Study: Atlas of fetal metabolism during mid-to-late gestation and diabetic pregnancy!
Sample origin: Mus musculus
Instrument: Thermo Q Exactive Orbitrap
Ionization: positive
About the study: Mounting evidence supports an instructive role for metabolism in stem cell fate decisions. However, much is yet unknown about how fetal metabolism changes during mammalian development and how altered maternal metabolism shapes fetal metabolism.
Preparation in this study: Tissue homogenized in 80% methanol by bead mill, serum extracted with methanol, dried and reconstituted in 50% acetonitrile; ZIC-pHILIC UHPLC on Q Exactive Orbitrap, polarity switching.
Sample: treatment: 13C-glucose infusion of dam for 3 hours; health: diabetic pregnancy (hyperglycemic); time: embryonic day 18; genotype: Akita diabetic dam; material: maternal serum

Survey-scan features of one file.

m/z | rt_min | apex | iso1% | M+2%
229.126 | 25.90 | 3.6e3 | - | -
214.252 | 25.96 | 5.5e3 | - | -
139.086 | 25.96 | 4.0e3 | - | -
143.070 | 25.96 | 3.8e3 | - | -
205.143 | 25.96 | 3.7e3 | - | -
214.216 | 26.02 | 5.2e3 | - | -
239.098 | 26.02 | 4.2e3 | - | -
370.184 | 26.02 | 3.9e3 | - | -
209.059 | 26.02 | 3.7e3 | - | -
126.055 | 26.02 | 3.6e3 | - | -
188.164 | 26.02 | 3.5e3 | - | -
171.120 | 26.08 | 7.3e3 | - | -
287.220 | 26.08 | 4.6e3 | - | -
174.185 | 26.08 | 4.4e3 | - | -
170.154 | 26.08 | 4.4e3 | - | -
213.195 | 26.14 | 6.4e3 | - | -
227.163 | 26.14 | 5.0e3 | - | -
138.055 | 26.14 | 4.3e3 | - | -
200.237 | 26.19 | 7.4e3 | - | -
136.112 | 26.19 | 4.1e3 | - | -
186.106 | 26.19 | 3.8e3 | - | -
212.058 | 26.25 | 2.5e4 | - | -
171.120 | 26.37 | 6.4e3 | - | -
243.194 | 26.37 | 4.7e3 | - | -
193.143 | 26.37 | 4.4e3 | - | -
247.226 | 26.37 | 4.2e3 | - | -
168.096 | 26.37 | 4.2e3 | - | -
468.387 | 26.37 | 4.0e3 | - | -
444.892 | 26.37 | 3.9e3 | - | -
186.221 | 26.43 | 3.4e4 | - | -
171.087 | 26.43 | 1.1e4 | - | -
215.138 | 26.43 | 3.9e3 | - | -
223.168 | 26.43 | 3.8e3 | - | -
212.135 | 26.49 | 1.2e4 | - | -
192.138 | 26.55 | 5.0e3 | - | -
208.154 | 26.55 | 3.9e3 | - | -
239.040 | 26.55 | 3.9e3 | - | -
212.011 | 26.60 | 3.0e4 | - | -
225.184 | 26.60 | 4.1e3 | - | -
187.224 | 26.66 | 4.5e3 | - | -
124.039 | 26.66 | 4.3e3 | - | -
239.178 | 26.78 | 4.4e3 | - | -
140.070 | 26.78 | 4.3e3 | - | -
194.128 | 26.78 | 3.9e3 | - | -
142.948 | 26.78 | 3.9e3 | - | -
171.137 | 26.84 | 2.5e4 | - | -
251.127 | 26.95 | 4.5e3 | - | -
111.080 | 26.95 | 3.5e3 | - | -
346.030 | 27.01 | 4.1e3 | - | -
452.393 | 27.01 | 3.8e3 | - | -
171.120 | 27.06 | 6.7e3 | - | -
468.387 | 27.06 | 4.3e3 | - | -
212.128 | 27.12 | 4.0e4 | - | -
212.077 | 27.18 | 7.8e3 | - | -
150.076 | 27.18 | 4.8e3 | - | -
154.122 | 27.18 | 4.0e3 | - | -
168.096 | 27.23 | 4.2e3 | - | -
213.094 | 27.35 | 1.7e4 | - | -
315.079 | 27.35 | 5.7e3 | - | -
316.283 | 27.35 | 4.8e3 | - | -
208.154 | 27.35 | 3.6e3 | - | -
155.143 | 27.41 | 4.0e3 | - | -
226.159 | 27.47 | 4.2e3 | - | -
344.033 | 27.47 | 4.1e3 | - | -
142.948 | 27.47 | 4.1e3 | - | -
257.221 | 27.47 | 3.9e3 | - | -
137.096 | 27.47 | 3.7e3 | - | -
254.149 | 27.47 | 3.6e3 | - | -
280.153 | 27.53 | 4.0e3 | - | -
239.099 | 27.53 | 3.6e3 | - | -
408.367 | 27.58 | 4.3e3 | - | -
